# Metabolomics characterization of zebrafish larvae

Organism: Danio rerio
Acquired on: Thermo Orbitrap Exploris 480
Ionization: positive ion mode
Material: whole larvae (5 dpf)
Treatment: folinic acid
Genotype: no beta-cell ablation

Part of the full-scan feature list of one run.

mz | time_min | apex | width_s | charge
756.518 | 3.74 | 8.5e4 | 9 | -
538.387 | 3.75 | 6.1e5 | 9 | 1
82.053 | 3.75 | 5.6e5 | 4 | -
813.684 | 3.75 | 2.0e5 | 44 | 1
222.110 | 3.75 | 9.3e4 | 16 | -
87.625 | 3.75 | 7.8e4 | 5 | -
876.550 | 3.76 | 6.4e4 | 34 | -
714.065 | 3.77 | 1.4e5 | 13 | -
707.076 | 3.78 | 1.9e5 | 14 | -
740.523 | 3.78 | 9.5e4 | 16 | -
518.322 | 3.79 | 4.9e5 | 13 | 1
496.388 | 3.79 | 3.9e5 | 12 | 1
496.278 | 3.79 | 1.4e5 | 11 | -
478.331 | 3.79 | 8.3e4 | 7 | -
496.415 | 3.79 | 7.3e4 | 9 | -
872.076 | 3.81 | 8.7e4 | 9 | -
719.058 | 3.83 | 3.2e5 | 16 | -
548.335 | 3.83 | 1.6e5 | 9 | -
484.436 | 3.83 | 1.6e5 | 16 | -
94.841 | 3.83 | 1.4e5 | 7 | -
340.047 | 3.83 | 1.3e5 | 14 | -
336.053 | 3.83 | 7.9e4 | 14 | -
508.377 | 3.84 | 1.4e5 | 12 | -
494.360 | 3.85 | 1.6e5 | 11 | 1
506.324 | 3.85 | 1.5e5 | 11 | 1
574.318 | 3.85 | 1.4e5 | 12 | 1
709.073 | 3.86 | 6.8e5 | 15 | -
496.377 | 3.86 | 3.4e5 | 12 | 1
338.050 | 3.86 | 1.6e5 | 14 | -
179.040 | 3.86 | 1.5e5 | 12 | -
177.043 | 3.86 | 1.5e5 | 14 | -
285.047 | 3.86 | 9.0e4 | 12 | -
875.073 | 3.86 | 8.6e4 | 3 | -
873.075 | 3.86 | 6.7e4 | 13 | -
342.044 | 3.86 | 6.6e4 | 12 | -
500.277 | 3.87 | 1.7e5 | 17 | -
721.055 | 3.87 | 1.0e5 | 15 | -
716.063 | 3.87 | 9.2e4 | 14 | -
708.496 | 3.87 | 7.7e4 | 12 | 1
225.095 | 3.87 | 7.3e4 | 13 | -
510.391 | 3.91 | 1.9e5 | 9 | 1
212.092 | 3.91 | 1.9e5 | 10 | -
566.418 | 3.91 | 8.9e4 | 7 | -
435.815 | 3.91 | 7.7e4 | 7 | -
334.059 | 3.91 | 7.1e4 | 12 | -
502.292 | 3.91 | 6.5e4 | 23 | -
82.053 | 3.93 | 6.9e5 | 10 | -
508.457 | 3.93 | 1.5e5 | 24 | -
734.540 | 3.93 | 1.5e5 | 5 | -
720.525 | 3.93 | 1.3e5 | 12 | -
155.154 | 3.93 | 7.1e4 | 20 | -
422.807 | 3.94 | 1.1e5 | 7 | 2
124.087 | 3.95 | 3.1e5 | 3 | -
94.729 | 3.96 | 6.6e5 | 18 | -
606.450 | 3.96 | 5.8e5 | 7 | 1
169.043 | 3.96 | 5.7e5 | 22 | 1
252.073 | 3.96 | 5.5e5 | 29 | 1
223.096 | 3.96 | 5.3e5 | 17 | -
802.538 | 3.96 | 5.2e5 | 28 | 1
345.087 | 3.96 | 4.9e5 | 10 | 1
165.064 | 3.96 | 4.7e5 | 12 | 1
170.118 | 3.96 | 3.6e5 | 18 | -
94.841 | 3.96 | 3.4e5 | 16 | -
234.062 | 3.96 | 3.2e5 | 32 | 1
358.113 | 3.96 | 2.7e5 | 33 | 1
580.434 | 3.96 | 2.7e5 | 6 | 1
504.306 | 3.96 | 2.6e5 | 7 | 1
478.293 | 3.96 | 2.6e5 | 10 | 1
296.096 | 3.96 | 2.4e5 | 11 | 1
463.128 | 3.96 | 2.3e5 | 10 | 1
252.109 | 3.96 | 2.3e5 | 23 | -
194.057 | 3.96 | 2.1e5 | 10 | -
255.106 | 3.96 | 2.0e5 | 10 | -
787.669 | 3.96 | 2.0e5 | 44 | -
341.305 | 3.96 | 1.9e5 | 7 | -
216.123 | 3.96 | 1.8e5 | 17 | -
243.134 | 3.96 | 1.6e5 | 13 | -
182.081 | 3.96 | 1.5e5 | 31 | -
464.313 | 3.96 | 1.5e5 | 7 | -
826.594 | 3.96 | 1.4e5 | 20 | 1
94.727 | 3.96 | 1.4e5 | 18 | -
538.423 | 3.96 | 1.4e5 | 5 | 1
208.097 | 3.96 | 1.3e5 | 10 | -
340.103 | 3.96 | 1.3e5 | 6 | -
476.275 | 3.96 | 1.2e5 | 7 | -
297.081 | 3.96 | 1.2e5 | 25 | -
236.092 | 3.96 | 1.1e5 | 10 | -
206.067 | 3.96 | 1.0e5 | 33 | -
87.625 | 3.96 | 9.7e4 | 19 | -
230.140 | 3.96 | 9.3e4 | 12 | -
313.274 | 3.96 | 9.3e4 | 8 | -
280.152 | 3.96 | 8.9e4 | 7 | -
436.282 | 3.96 | 8.5e4 | 7 | -
461.113 | 3.96 | 7.9e4 | 7 | -
242.065 | 3.96 | 7.6e4 | 10 | -
166.072 | 3.96 | 7.5e4 | 13 | -
90.057 | 3.96 | 7.1e4 | 20 | -
785.553 | 3.96 | 6.9e4 | 37 | -
314.119 | 3.96 | 6.9e4 | 27 | -
608.391 | 3.96 | 6.4e4 | 7 | -
82.053 | 3.97 | 4.9e5 | 9 | -
139.050 | 3.97 | 1.9e5 | 12 | -
202.180 | 3.97 | 1.7e5 | 33 | -
221.091 | 3.97 | 1.5e5 | 7 | -
214.082 | 3.97 | 8.8e4 | 11 | -
364.142 | 3.97 | 6.9e4 | 38 | -
267.156 | 4.00 | 2.5e5 | 10 | 1
188.128 | 4.00 | 2.3e5 | 18 | -
221.086 | 4.00 | 1.6e5 | 33 | -
97.620 | 4.00 | 1.3e5 | 8 | -
151.061 | 4.00 | 1.2e5 | 16 | -
311.110 | 4.00 | 1.1e5 | 31 | -
225.049 | 4.00 | 8.1e4 | 32 | -
468.343 | 4.01 | 1.2e5 | 7 | -
316.065 | 4.01 | 1.1e5 | 15 | -
253.141 | 4.01 | 8.6e4 | 10 | -
260.054 | 4.02 | 8.5e4 | 12 | -
244.081 | 4.03 | 4.8e5 | 12 | 1
736.527 | 4.03 | 1.4e5 | 13 | -
874.536 | 4.03 | 1.4e5 | 12 | 1
580.361 | 4.04 | 1.7e5 | 10 | 1
233.149 | 4.04 | 1.3e5 | 14 | -
322.097 | 4.04 | 6.7e4 | 23 | -
440.314 | 4.06 | 1.3e5 | 8 | -
330.060 | 4.06 | 7.7e4 | 30 | -
150.055 | 4.08 | 2.8e5 | 15 | -
853.601 | 4.08 | 1.7e5 | 11 | -
97.731 | 4.08 | 9.9e4 | 7 | -
726.507 | 4.08 | 9.4e4 | 25 | -
512.372 | 4.11 | 3.5e5 | 8 | 1
197.096 | 4.11 | 1.0e5 | 23 | -
302.086 | 4.11 | 7.4e4 | 19 | -
196.104 | 4.13 | 8.8e4 | 23 | -
92.948 | 4.13 | 8.6e4 | 10 | -
702.214 | 4.20 | 3.5e5 | 29 | 1
753.526 | 4.20 | 2.4e5 | 23 | -
194.097 | 4.20 | 1.6e5 | 24 | -
420.405 | 4.20 | 1.3e5 | 27 | -
403.378 | 4.20 | 1.1e5 | 26 | 1
784.549 | 4.20 | 1.0e5 | 24 | -
878.657 | 4.20 | 9.6e4 | 16 | -
858.505 | 4.20 | 9.1e4 | 16 | -
787.511 | 4.20 | 9.0e4 | 18 | -
87.625 | 4.20 | 7.9e4 | 12 | -
97.843 | 4.20 | 6.5e4 | 8 | -
93.059 | 4.21 | 7.6e4 | 6 | -
407.119 | 4.22 | 1.0e5 | 18 | -
82.053 | 4.24 | 5.6e5 | 19 | -
752.522 | 4.24 | 4.3e5 | 23 | -
866.569 | 4.24 | 2.4e5 | 29 | -
786.507 | 4.24 | 1.7e5 | 21 | -
341.110 | 4.24 | 8.6e4 | 26 | -
89.396 | 4.25 | 1.0e5 | 8 | -
424.145 | 4.29 | 7.0e4 | 47 | -
867.573 | 4.30 | 1.4e5 | 29 | 1
97.618 | 4.30 | 1.3e5 | 27 | -
97.620 | 4.31 | 5.1e5 | 15 | -
92.948 | 4.31 | 1.7e5 | 20 | -
93.059 | 4.31 | 9.6e4 | 12 | -
97.843 | 4.31 | 7.3e4 | 12 | -
86.505 | 4.31 | 7.1e4 | 19 | -
177.048 | 4.38 | 1.2e5 | 60 | -
675.544 | 4.40 | 4.9e5 | 25 | -
261.127 | 4.40 | 3.4e5 | 50 | -
89.507 | 4.40 | 9.8e4 | 5 | -
243.162 | 4.40 | 7.1e4 | 14 | -
97.620 | 4.41 | 6.0e5 | 15 | -
762.544 | 4.41 | 5.2e5 | 29 | 1
97.731 | 4.41 | 3.2e5 | 25 | -
89.396 | 4.41 | 2.1e5 | 11 | -
224.057 | 4.41 | 1.7e5 | 77 | -
277.105 | 4.41 | 9.6e4 | 18 | -
118.061 | 4.41 | 9.1e4 | 12 | -
294.155 | 4.41 | 7.3e4 | 48 | -
680.480 | 4.41 | 7.0e4 | 27 | -
125.071 | 4.41 | 6.9e4 | 84 | -
824.523 | 4.41 | 6.6e4 | 26 | -
87.625 | 4.41 | 6.6e4 | 9 | -
314.129 | 4.42 | 1.2e5 | 18 | -
236.057 | 4.42 | 1.2e5 | 7 | -
296.081 | 4.44 | 2.0e5 | 22 | -
180.088 | 4.45 | 3.7e5 | 22 | -
750.541 | 4.45 | 2.2e5 | 31 | 1
676.547 | 4.45 | 2.0e5 | 29 | -
85.076 | 4.45 | 9.3e4 | 7 | -
93.059 | 4.45 | 8.3e4 | 18 | -
299.108 | 4.45 | 6.4e4 | 23 | -
190.180 | 4.46 | 6.6e5 | 24 | -
613.173 | 4.46 | 3.5e5 | 23 | 1
531.170 | 4.46 | 3.0e5 | 18 | 1
254.088 | 4.47 | 5.3e5 | 25 | 1
334.055 | 4.47 | 3.4e5 | 29 | -
327.141 | 4.47 | 3.0e5 | 29 | -
258.060 | 4.47 | 2.8e5 | 27 | -
193.059 | 4.47 | 1.0e5 | 19 | -
74.025 | 4.47 | 9.1e4 | 24 | -
94.953 | 4.47 | 7.2e4 | 19 | -
210.062 | 4.49 | 1.4e5 | 23 | -
236.062 | 4.52 | 4.5e5 | 22 | -
296.077 | 4.52 | 2.9e5 | 26 | -
278.068 | 4.52 | 1.6e5 | 24 | -
195.071 | 4.52 | 1.4e5 | 24 | -
252.087 | 4.52 | 6.6e4 | 17 | -
262.130 | 4.53 | 1.0e5 | 29 | -
847.568 | 4.53 | 9.7e4 | 15 | -
606.370 | 4.53 | 7.3e4 | 14 | -
94.953 | 4.53 | 7.2e4 | 4 | -
191.184 | 4.53 | 6.7e4 | 23 | -
87.625 | 4.53 | 6.5e4 | 9 | -
89.507 | 4.54 | 1.3e5 | 10 | -
728.523 | 4.54 | 1.2e5 | 30 | 1
788.564 | 4.54 | 9.5e4 | 23 | -
574.432 | 4.54 | 7.1e4 | 24 | -
236.166 | 4.54 | 6.5e4 | 9 | -
846.564 | 4.56 | 1.7e5 | 24 | -
715.566 | 4.56 | 8.9e4 | 20 | -
278.073 | 4.56 | 6.5e4 | 18 | -
174.149 | 4.58 | 1.4e5 | 11 | -
209.086 | 4.58 | 9.8e4 | 24 | -
225.087 | 4.58 | 7.5e4 | 18 | -
634.481 | 4.58 | 6.8e4 | 20 | 1
224.078 | 4.59 | 5.7e5 | 24 | -
762.506 | 4.59 | 3.0e5 | 36 | 1
345.075 | 4.59 | 8.4e4 | 14 | -
86.505 | 4.59 | 7.2e4 | 9 | -
789.569 | 4.59 | 7.0e4 | 22 | -
713.560 | 4.60 | 6.1e5 | 23 | 1
812.523 | 4.60 | 4.2e5 | 27 | 1
89.396 | 4.60 | 3.1e5 | 22 | -
332.331 | 4.60 | 1.5e5 | 12 | -
92.286 | 4.60 | 1.3e5 | 9 | -
523.372 | 4.60 | 9.1e4 | 7 | -
124.039 | 4.60 | 8.4e4 | 7 | -
94.953 | 4.60 | 7.6e4 | 3 | -
116.071 | 4.61 | 1.1e5 | 31 | -
328.089 | 4.61 | 8.4e4 | 26 | -
690.514 | 4.61 | 7.4e4 | 27 | -
124.087 | 4.62 | 3.6e5 | 3 | -
74.060 | 4.62 | 6.7e4 | 27 | -
94.953 | 4.63 | 7.0e4 | 5 | -
198.059 | 4.64 | 2.3e5 | 17 | -
701.560 | 4.64 | 9.3e4 | 27 | -
801.553 | 4.64 | 7.1e4 | 21 | -
191.048 | 4.65 | 2.7e5 | 20 | -
608.465 | 4.65 | 1.1e5 | 14 | -
738.544 | 4.65 | 7.5e4 | 13 | -
327.228 | 4.67 | 6.9e4 | 50 | -
354.152 | 4.67 | 6.5e4 | 33 | -
92.286 | 4.69 | 1.6e5 | 3 | -
341.157 | 4.69 | 1.6e5 | 37 | -
370.100 | 4.69 | 1.3e5 | 7 | -
153.084 | 4.69 | 9.1e4 | 13 | -
86.729 | 4.71 | 1.6e5 | 14 | -
211.095 | 4.71 | 1.6e5 | 26 | -
89.507 | 4.71 | 1.3e5 | 7 | -
236.058 | 4.71 | 1.1e5 | 9 | -
86.840 | 4.71 | 6.6e4 | 13 | -
766.537 | 4.72 | 6.5e5 | 32 | -
817.557 | 4.72 | 1.7e5 | 31 | -
202.107 | 4.75 | 1.1e5 | 27 | -
274.274 | 4.75 | 8.5e4 | 22 | -
92.398 | 4.76 | 9.4e4 | 10 | -
124.087 | 4.78 | 5.0e5 | 3 | -
322.097 | 4.78 | 9.6e4 | 20 | -
296.071 | 4.78 | 6.5e4 | 9 | -
840.544 | 4.79 | 1.4e5 | 39 | -
735.580 | 4.79 | 7.7e4 | 30 | -
882.591 | 4.80 | 5.3e5 | 37 | -
86.729 | 4.80 | 2.1e5 | 5 | -
89.507 | 4.80 | 1.1e5 | 5 | -
86.840 | 4.80 | 9.2e4 | 7 | -
97.620 | 4.80 | 8.3e4 | 3 | -
143.081 | 4.82 | 2.5e5 | 22 | -
129.066 | 4.82 | 8.2e4 | 25 | -
86.096 | 4.82 | 7.0e4 | 6 | -
112.059 | 4.84 | 1.2e5 | 81 | -
174.112 | 4.84 | 8.3e4 | 17 | -
156.102 | 4.85 | 8.5e4 | 18 | -
265.075 | 4.85 | 7.2e4 | 25 | -
689.560 | 4.86 | 3.7e5 | 28 | 1
816.553 | 4.86 | 2.8e5 | 36 | -
274.176 | 4.86 | 1.0e5 | 14 | -
78.176 | 4.86 | 6.6e4 | 5 | -
516.364 | 4.86 | 6.4e4 | 18 | -
351.112 | 4.87 | 5.1e5 | 40 | 1
326.075 | 4.87 | 4.9e5 | 31 | 1
767.541 | 4.87 | 2.9e5 | 32 | -
89.396 | 4.87 | 2.2e5 | 16 | -
734.577 | 4.87 | 1.6e5 | 31 | -
678.507 | 4.87 | 1.4e5 | 25 | -
804.518 | 4.87 | 1.3e5 | 4 | -
839.541 | 4.88 | 4.5e5 | 36 | -
86.840 | 4.88 | 1.1e5 | 3 | -
89.620 | 4.89 | 2.2e5 | 10 | -
265.155 | 4.89 | 2.0e5 | 15 | -
292.264 | 4.89 | 1.2e5 | 13 | -
89.507 | 4.89 | 1.1e5 | 3 | -
89.731 | 4.89 | 9.9e4 | 9 | -
78.176 | 4.89 | 7.7e4 | 3 | -
286.201 | 4.89 | 7.6e4 | 19 | -
97.844 | 4.89 | 7.3e4 | 20 | -
201.135 | 4.89 | 6.5e4 | 16 | -
178.107 | 4.92 | 2.0e5 | 21 | -
334.125 | 4.93 | 2.3e5 | 33 | -
310.274 | 4.94 | 4.2e5 | 12 | 1
161.092 | 4.94 | 1.5e5 | 16 | -
89.731 | 4.94 | 1.2e5 | 3 | -
777.562 | 4.95 | 3.6e5 | 36 | -
295.165 | 4.98 | 1.6e5 | 21 | -
562.343 | 4.98 | 9.9e4 | 30 | -
281.107 | 5.00 | 1.2e5 | 23 | -
240.109 | 5.00 | 1.2e5 | 25 | -
734.541 | 5.00 | 9.2e4 | 12 | -
826.536 | 5.00 | 8.1e4 | 43 | -
82.053 | 5.01 | 6.9e5 | 50 | 1
340.173 | 5.01 | 4.0e5 | 21 | -
304.102 | 5.01 | 3.6e5 | 24 | -
704.523 | 5.01 | 3.1e5 | 31 | 1
92.398 | 5.01 | 2.8e5 | 25 | -
166.072 | 5.01 | 2.8e5 | 16 | -
80.037 | 5.01 | 2.4e5 | 95 | -
259.220 | 5.01 | 1.7e5 | 18 | -
270.106 | 5.01 | 1.2e5 | 31 | -
235.119 | 5.01 | 1.1e5 | 18 | -
618.458 | 5.01 | 1.0e5 | 12 | -
89.507 | 5.01 | 9.6e4 | 16 | -
326.146 | 5.01 | 8.6e4 | 23 | -
254.096 | 5.01 | 6.6e4 | 15 | -
101.071 | 5.06 | 2.0e5 | 3 | -
83.060 | 5.06 | 7.7e4 | 38 | -
247.210 | 5.06 | 7.3e4 | 27 | -
92.286 | 5.08 | 5.8e5 | 27 | -
341.176 | 5.08 | 6.8e4 | 7 | -
812.580 | 5.08 | 6.5e4 | 26 | 1
764.559 | 5.09 | 6.3e5 | 37 | -
872.580 | 5.09 | 2.5e5 | 29 | 1
718.583 | 5.09 | 1.6e5 | 29 | -
298.096 | 5.09 | 1.3e5 | 25 | -
92.284 | 5.09 | 1.3e5 | 24 | -
239.248 | 5.09 | 1.2e5 | 14 | -
584.356 | 5.09 | 1.1e5 | 24 | -
606.370 | 5.09 | 9.0e4 | 5 | -
888.623 | 5.09 | 8.1e4 | 18 | 1
743.541 | 5.09 | 6.4e4 | 24 | -
540.330 | 5.13 | 8.4e4 | 43 | -
300.290 | 5.14 | 3.1e5 | 16 | -
145.067 | 5.14 | 8.9e4 | 16 | -
137.037 | 5.14 | 7.5e4 | 10 | -
719.576 | 5.17 | 8.0e4 | 35 | -
282.103 | 5.18 | 1.7e5 | 15 | -
175.002 | 5.18 | 1.5e5 | 19 | -
272.101 | 5.18 | 1.5e5 | 13 | -
319.245 | 5.18 | 9.0e4 | 15 | -
562.845 | 5.18 | 7.2e4 | 31 | -
301.293 | 5.19 | 7.5e4 | 13 | -
145.060 | 5.21 | 2.1e5 | 18 | -
299.097 | 5.21 | 6.4e4 | 23 | -
138.043 | 5.22 | 4.2e5 | 18 | -
168.033 | 5.22 | 3.2e5 | 16 | -
282.279 | 5.22 | 2.1e5 | 15 | -
742.539 | 5.22 | 1.3e5 | 31 | -
274.201 | 5.22 | 1.3e5 | 28 | -
78.287 | 5.22 | 1.2e5 | 13 | -
182.104 | 5.22 | 1.1e5 | 19 | -
137.039 | 5.24 | 2.1e5 | 8 | -
144.044 | 5.24 | 1.2e5 | 22 | -
486.353 | 5.24 | 7.7e4 | 17 | -
145.053 | 5.26 | 5.3e5 | 20 | 1
727.574 | 5.26 | 1.3e5 | 26 | 1
628.383 | 5.26 | 1.0e5 | 12 | 2
725.557 | 5.26 | 8.9e4 | 18 | 1
282.089 | 5.27 | 5.3e5 | 16 | -
803.539 | 5.27 | 1.2e5 | 52 | -
146.044 | 5.27 | 9.6e4 | 7 | -
752.558 | 5.27 | 8.4e4 | 26 | -
168.088 | 5.27 | 7.7e4 | 21 | -
864.554 | 5.27 | 6.7e4 | 27 | -
78.176 | 5.28 | 3.6e5 | 32 | -
765.563 | 5.28 | 3.0e5 | 42 | -
883.599 | 5.28 | 1.3e5 | 67 | -
274.088 | 5.28 | 1.2e5 | 12 | -
291.094 | 5.28 | 8.6e4 | 10 | -
694.422 | 5.28 | 8.0e4 | 9 | -
88.062 | 5.28 | 7.8e4 | 24 | -
89.843 | 5.28 | 6.5e4 | 16 | -
137.053 | 5.29 | 2.2e5 | 17 | -
304.300 | 5.29 | 7.2e4 | 20 | -
781.651 | 5.30 | 7.7e4 | 12 | -
137.036 | 5.30 | 7.3e4 | 10 | -
432.137 | 5.30 | 6.5e4 | 12 | -
486.855 | 5.30 | 6.5e4 | 8 | -
281.086 | 5.31 | 7.9e4 | 15 | -
316.223 | 5.33 | 1.6e5 | 18 | 1
523.372 | 5.33 | 1.4e5 | 11 | 1
319.084 | 5.33 | 1.4e5 | 20 | -
703.495 | 5.33 | 8.4e4 | 8 | -
606.872 | 5.33 | 7.0e4 | 4 | -
182.048 | 5.34 | 1.7e5 | 14 | -
298.106 | 5.35 | 6.8e4 | 8 | -
327.141 | 5.36 | 8.1e4 | 21 | -
